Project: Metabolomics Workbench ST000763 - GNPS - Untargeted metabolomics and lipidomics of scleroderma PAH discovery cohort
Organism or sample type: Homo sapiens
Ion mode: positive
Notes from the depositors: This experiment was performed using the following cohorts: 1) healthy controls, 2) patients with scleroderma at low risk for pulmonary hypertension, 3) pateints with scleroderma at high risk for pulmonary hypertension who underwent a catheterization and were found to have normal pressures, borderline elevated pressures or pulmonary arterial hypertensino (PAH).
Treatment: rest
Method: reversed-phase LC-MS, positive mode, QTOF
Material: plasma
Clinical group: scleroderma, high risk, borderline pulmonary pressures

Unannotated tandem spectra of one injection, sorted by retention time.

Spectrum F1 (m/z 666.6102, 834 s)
**vs [50-100%]** 369.3512
**s [20-50%]** 666.6165
**w [0-5%]** 631.5368

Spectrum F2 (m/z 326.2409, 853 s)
**vs [50-100%]** 88.1131 326.2456
**m [5-20%]** 89.1167 239.1505 265.9534 265.9953 284.1799 309.2275
**w [0-5%]** 84.0806 102.1288 107.9666 127.0863 181.0151 197.0881 224.1089 225.1093 225.1643 243.1875 266.1522 266.9938 267.1418 309.1700

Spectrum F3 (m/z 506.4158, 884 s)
**vs [50-100%]** 116.1437
**s [20-50%]** 506.4175
**m [5-20%]** 88.1130
**w [0-5%]** 102.1278

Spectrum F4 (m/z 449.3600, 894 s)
**vs [50-100%]** 59.0631
**w [0-5%]** 102.1282 350.3430

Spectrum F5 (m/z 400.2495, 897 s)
**vs [50-100%]** 88.1134 400.2484
**m [5-20%]** 383.2772
**w [0-5%]** 102.1289 271.1537

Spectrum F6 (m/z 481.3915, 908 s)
**vs [50-100%]** 88.1132 481.3973
**s [20-50%]** 89.1162 413.2666
**m [5-20%]** 90.1192
**w [0-5%]** 102.1286 132.1370 257.0039 380.2086 394.2066 394.2440 464.3763

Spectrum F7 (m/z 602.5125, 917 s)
**vs [50-100%]** 602.5157
**s [20-50%]** 88.1131
**w [0-5%]** 212.1351 385.3217 416.2527 525.2192

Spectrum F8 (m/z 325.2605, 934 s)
**vs [50-100%]** 88.1133 325.2597
**m [5-20%]** 84.0826 196.1460 223.1066 238.1551 242.1866 264.9879
**w [0-5%]** 102.1287 127.0860 139.0141 181.0599 196.1050 208.1680 224.1096 224.1418 265.1031 266.1495 266.1852 283.1749

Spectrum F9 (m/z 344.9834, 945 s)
**vs [50-100%]** 181.0146 262.9810 328.0816 344.9853
**m [5-20%]** 88.1130 98.9839 104.9925 165.0044 222.9064 225.0055 240.9274 240.9669 241.0714 263.0193 285.0597 328.0111 328.2015
**w [0-5%]** 180.9775 216.0291 252.0011 284.9149 284.9538

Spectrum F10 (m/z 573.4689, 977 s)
**vs [50-100%]** 573.4640
**m [5-20%]** 59.0630
**w [0-5%]** 88.1117 182.1682 183.1729 355.2819 356.2892 356.3015 412.3599 413.2603 415.2698 453.1898 455.2224 513.1918 513.2147 513.2411 522.2958 538.4921 556.4210

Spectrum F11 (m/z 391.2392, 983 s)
**vs [50-100%]** 149.0234
**m [5-20%]** 167.0339 279.1593
**w [0-5%]** 71.0875 113.1331 261.1487

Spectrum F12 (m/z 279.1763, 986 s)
**vs [50-100%]** 98.9760 149.0228 159.0324
**s [20-50%]** 88.1123 158.9963 201.0458 219.0542 219.0900
**m [5-20%]** 205.0850
**w [0-5%]** 54.9882 121.0284 158.0123 173.0504 219.0182

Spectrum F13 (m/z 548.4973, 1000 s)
**vs [50-100%]** 419.3523 475.4129 548.5023
**s [20-50%]** 149.0592
**m [5-20%]** 107.0495 163.1117 167.0698 489.2506 531.4759
**w [0-5%]** 88.1131 102.1282 205.1214 219.1756 317.1072

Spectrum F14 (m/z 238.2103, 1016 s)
**vs [50-100%]** 88.1132
**s [20-50%]** 196.1442
**m [5-20%]** 84.0819 112.0503 137.0343 154.0613 154.0966 155.0812 196.1071 221.1516
**w [0-5%]** 95.0236 98.9765 109.0396 113.0324 127.0855 137.0719 151.0868 165.0901 178.1227 179.0825

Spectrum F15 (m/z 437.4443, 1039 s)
**vs [50-100%]** 88.1133 437.4462
**s [20-50%]** 149.0228 392.2889
**m [5-20%]** 150.0269 256.9633 350.2154 350.3418 377.1977 377.2499
**w [0-5%]** 102.1266 167.0332 168.0399 267.1522 279.1573 280.1668 336.1948 336.2242 354.1995 377.2285 391.2819 420.3227

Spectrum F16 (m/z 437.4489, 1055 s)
**vs [50-100%]** 88.1127 437.4438
**s [20-50%]** 149.0226 392.2890
**m [5-20%]** 102.1298 150.0268 167.0349 256.9637 336.1898 350.2050 350.3414 354.2104 377.1982 377.2483 396.2875 420.3201
**w [0-5%]** 267.1469 280.1658 317.1711 354.1758 377.1229 391.2740

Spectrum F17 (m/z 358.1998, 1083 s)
**vs [50-100%]** 341.0932
**s [20-50%]** 256.9645
**m [5-20%]** 358.1994
**w [0-5%]** 88.1124 149.0225 152.0620 228.0910 229.0399 297.9902 313.1452

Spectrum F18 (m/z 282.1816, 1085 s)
**vs [50-100%]** 180.9768 282.1794
**s [20-50%]** 162.0055 223.1100 240.1663
**m [5-20%]** 84.0811 85.0421 88.1136 100.9725 101.9690 127.0884 139.0126 139.0444 155.0774 180.1152 181.0603 181.0925 198.0908 198.1123 199.1176 199.1413 240.1312

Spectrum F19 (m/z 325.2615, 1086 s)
**vs [50-100%]** 88.1127
**s [20-50%]** 208.1689 223.1073 238.1551 308.1668
**m [5-20%]** 84.0821 100.1178 127.0852 139.0145 180.1734 181.0629 196.1067 196.1452 224.0695 224.1174 242.1178 242.1428 242.1847 264.8617 266.1565 283.1705 308.2248

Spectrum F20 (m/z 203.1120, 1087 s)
**vs [50-100%]** 82.9982 101.0099 143.0550
**s [20-50%]** 143.0179 203.1122
**m [5-20%]** 101.9497 111.0024 119.0180 128.9539 161.0896 161.9659 173.1089 186.1132
**w [0-5%]** 102.1221 124.0238 125.0200 125.0274 143.0313 145.0643 159.0883 185.0832 186.0746

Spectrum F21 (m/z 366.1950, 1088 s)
**vs [50-100%]** 279.0927
**s [20-50%]** 88.1132
**m [5-20%]** 201.0427 223.1059 281.0767 282.1802 283.1818 324.1890 349.1967
**w [0-5%]** 84.0817 139.0141 180.0711 181.0591 198.1250 201.0527 239.1524 263.0147 265.1155 279.1836 280.9060 307.1817 324.1601

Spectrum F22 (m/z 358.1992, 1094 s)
**vs [50-100%]** 256.9634 341.0934
**m [5-20%]** 358.2005
**w [0-5%]** 88.1123 98.9762 149.0217 152.0608 228.0947 229.0407 297.9925 313.1410

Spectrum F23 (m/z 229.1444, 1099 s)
**vs [50-100%]** 127.0856 187.1423
**s [20-50%]** 59.0635 85.0415 127.9557 128.0727 142.0820 187.1081 211.0626
**m [5-20%]** 88.1137 100.1129 101.1098 145.0981 168.8806 169.0942 169.1320 170.0853 170.0983 170.1193 185.1329 194.1575 212.0992

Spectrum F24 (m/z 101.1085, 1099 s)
**vs [50-100%]** 101.1094
**s [20-50%]** 59.0625
**m [5-20%]** 55.0567 56.0600 84.0904
**w [0-5%]** 54.9874 60.0479 60.0881 83.0006

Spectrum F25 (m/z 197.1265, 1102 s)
**vs [50-100%]** 155.0823 197.1289
**s [20-50%]** 113.0335
**m [5-20%]** 137.1047 141.0939 152.9275 155.1198 155.9760
**w [0-5%]** 59.0624 70.0666 72.0471 88.1167 109.0762 112.0733 127.0624 127.0887 136.9368 137.8986 138.1054 141.0719 155.0488 179.1092

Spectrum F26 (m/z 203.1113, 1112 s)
**vs [50-100%]** 82.9986 101.0092 143.0547
**s [20-50%]** 143.0184 203.1121
**m [5-20%]** 101.9507 161.0684
**w [0-5%]** 101.9733 102.0920 111.0049 125.0242 128.9534 161.0974 161.9713 162.0065 162.0294 173.1077 186.1140

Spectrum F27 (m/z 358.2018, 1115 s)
**vs [50-100%]** 256.9641 341.0933
**m [5-20%]** 358.2007
**w [0-5%]** 88.1129 98.9760 149.0239 152.0606 214.9538 229.0402 297.9903 313.1440
